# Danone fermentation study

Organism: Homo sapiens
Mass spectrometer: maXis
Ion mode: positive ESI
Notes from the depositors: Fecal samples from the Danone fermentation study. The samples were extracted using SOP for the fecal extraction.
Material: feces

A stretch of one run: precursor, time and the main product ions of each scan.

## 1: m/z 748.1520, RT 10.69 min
mz <- c(158.9610, 163.0021, 200.9510, 226.9509, 294.9369, 362.9270, 430.9106, 498.9084, 705.4802, 706.1581, 706.4850, 709.3818, 711.3823, 724.8245, 725.1561, 725.4949, 725.8327, 726.1098, 726.1801, 726.8171, 733.5012, 744.0005, 744.1693, 744.5002, 744.8422, 745.1749, 745.5046, 745.8696)
intensity <- c(8, 9, 12, 40, 8, 15, 28, 13, 8, 18, 18, 15, 16, 79, 100, 96, 93, 10, 17, 13, 10, 8, 8, 18, 33, 14, 8, 8)

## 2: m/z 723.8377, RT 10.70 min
mz <- c(158.9647, 203.1294, 226.9531, 685.4341, 686.4371, 687.4462, 705.7942, 706.1516, 706.4819, 706.8156, 707.1575, 709.4699, 710.2435, 720.4595, 721.1537, 723.8372)
intensity <- c(10, 7, 33, 100, 29, 8, 7, 69, 51, 18, 8, 9, 9, 8, 12, 24)

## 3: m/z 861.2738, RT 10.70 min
mz <- c(226.9513, 247.9823, 284.9611, 312.9872, 321.8654, 324.1055, 337.1002, 340.9844, 364.2454, 466.8143, 519.3130, 566.8871, 707.0916, 761.9764, 793.5331, 802.5622, 802.8792, 803.2285, 803.5411, 803.8984, 831.1892, 843.3074, 858.2780, 858.5860, 858.6365, 859.1220, 859.6419, 861.2651)
intensity <- c(13, 2, 2, 2, 2, 2, 3, 2, 2, 3, 2, 3, 2, 3, 2, 2, 5, 2, 3, 3, 3, 4, 2, 3, 3, 3, 12, 100)

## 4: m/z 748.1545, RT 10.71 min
mz <- c(87.0442, 90.9758, 158.9641, 200.9521, 226.9496, 336.9268, 362.9310, 430.9179, 538.0046, 540.8831, 612.9083, 651.6777, 706.1501, 706.4780, 709.3843, 711.3917, 724.8203, 725.1508, 725.4878, 725.8330, 726.1599, 726.5008, 726.8541, 744.1768, 744.4894, 745.1863, 745.5150, 745.6267)
intensity <- c(13, 16, 15, 19, 42, 14, 18, 35, 13, 14, 13, 14, 13, 37, 16, 14, 100, 95, 81, 78, 83, 49, 17, 15, 24, 24, 21, 13)

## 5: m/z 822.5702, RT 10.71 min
mz <- c(158.9608, 191.0318, 226.9563, 227.9514, 233.1839, 234.9923, 353.1121, 362.9227, 430.9108, 498.9068, 615.5834, 685.4254, 706.8180, 757.2167, 780.6426, 802.8940, 803.1387, 803.2219, 803.5547, 803.8683, 806.8902, 818.5640, 819.2291, 820.5660, 820.9103, 820.9742, 821.0528, 822.5640)
intensity <- c(25, 7, 20, 8, 8, 6, 6, 9, 10, 7, 6, 10, 6, 7, 7, 74, 8, 45, 23, 9, 11, 8, 6, 17, 8, 10, 28, 100)

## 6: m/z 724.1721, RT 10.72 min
mz <- c(87.0440, 226.9502, 685.3619, 685.4306, 686.4349, 687.4367, 705.4741, 706.1461, 706.4904, 706.8170, 709.8124, 710.1567, 710.4753, 720.9525, 721.4611, 721.5615, 722.4767, 724.1669)
intensity <- c(13, 33, 8, 100, 46, 10, 8, 77, 47, 26, 10, 10, 10, 10, 11, 8, 10, 10)

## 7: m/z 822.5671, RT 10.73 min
mz <- c(158.9588, 158.9737, 226.9527, 243.9440, 284.9977, 343.2229, 362.9211, 430.9218, 442.7904, 616.8899, 726.1519, 749.5761, 786.0515, 797.5320, 800.5268, 802.8870, 803.2139, 803.4714, 803.5521, 803.8903, 804.2203, 806.8881, 818.5710, 819.9017, 820.2547, 820.5533, 821.0449, 822.5654)
intensity <- c(6, 7, 22, 6, 5, 5, 11, 5, 5, 5, 4, 5, 4, 5, 5, 37, 35, 5, 28, 11, 7, 6, 7, 11, 13, 14, 11, 100)

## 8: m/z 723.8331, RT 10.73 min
mz <- c(226.9535, 380.9784, 447.2946, 563.3665, 663.4332, 685.4311, 686.4381, 687.4346, 706.1545, 706.4836, 706.8168, 710.1389, 710.9691, 720.4533, 721.5045)
intensity <- c(24, 8, 7, 7, 10, 100, 44, 9, 32, 13, 13, 8, 7, 9, 19)

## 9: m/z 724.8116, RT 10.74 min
mz <- c(226.9501, 621.4191, 648.4203, 679.4644, 685.4332, 685.4890, 686.4337, 701.1361, 706.1500, 706.4841, 706.8241, 707.1425, 721.0693, 721.1601, 721.5042, 723.1513, 724.8155)
intensity <- c(4, 2, 2, 3, 34, 4, 15, 2, 16, 16, 8, 4, 3, 2, 2, 4, 100)

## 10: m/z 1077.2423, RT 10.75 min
mz <- c(90.9763, 158.9611, 226.9511, 294.9303, 337.0959, 362.9330, 401.2027, 420.8883, 430.9090, 490.8575, 498.8940, 838.8522, 906.8267, 1046.6969, 1047.7443, 1053.2223, 1053.7177, 1073.2391, 1073.2856, 1073.3691, 1074.2458, 1074.7787, 1075.0753, 1075.2556, 1075.4874, 1075.6345, 1075.7227, 1077.2413)
intensity <- c(5, 3, 67, 3, 3, 3, 3, 3, 8, 3, 4, 3, 10, 3, 3, 6, 7, 4, 5, 4, 5, 6, 3, 4, 3, 8, 98, 100)

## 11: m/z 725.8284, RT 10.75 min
mz <- c(87.0403, 117.0869, 226.9477, 362.9173, 389.2590, 503.3134, 685.4332, 686.4348, 687.4399, 705.4623, 706.0782, 706.1561, 706.4843, 706.8134, 707.1483, 718.1694, 721.7579, 722.4880, 723.1625, 723.5052, 723.8427, 724.1759, 724.2519, 725.8298)
intensity <- c(1, 1, 2, 1, 1, 1, 10, 5, 1, 1, 1, 6, 6, 4, 1, 1, 1, 2, 1, 2, 3, 2, 1, 100)

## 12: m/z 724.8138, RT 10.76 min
mz <- c(87.0436, 158.9620, 200.9503, 267.1792, 325.2147, 447.3013, 524.3332, 561.3541, 685.4385, 686.4365, 687.4481, 706.1470, 706.4808, 706.8163, 707.1503, 709.4735, 710.1370, 720.6126, 721.4599, 722.4704, 724.8160)
intensity <- c(3, 7, 4, 4, 3, 4, 3, 4, 47, 19, 3, 12, 13, 11, 4, 3, 4, 3, 4, 4, 100)
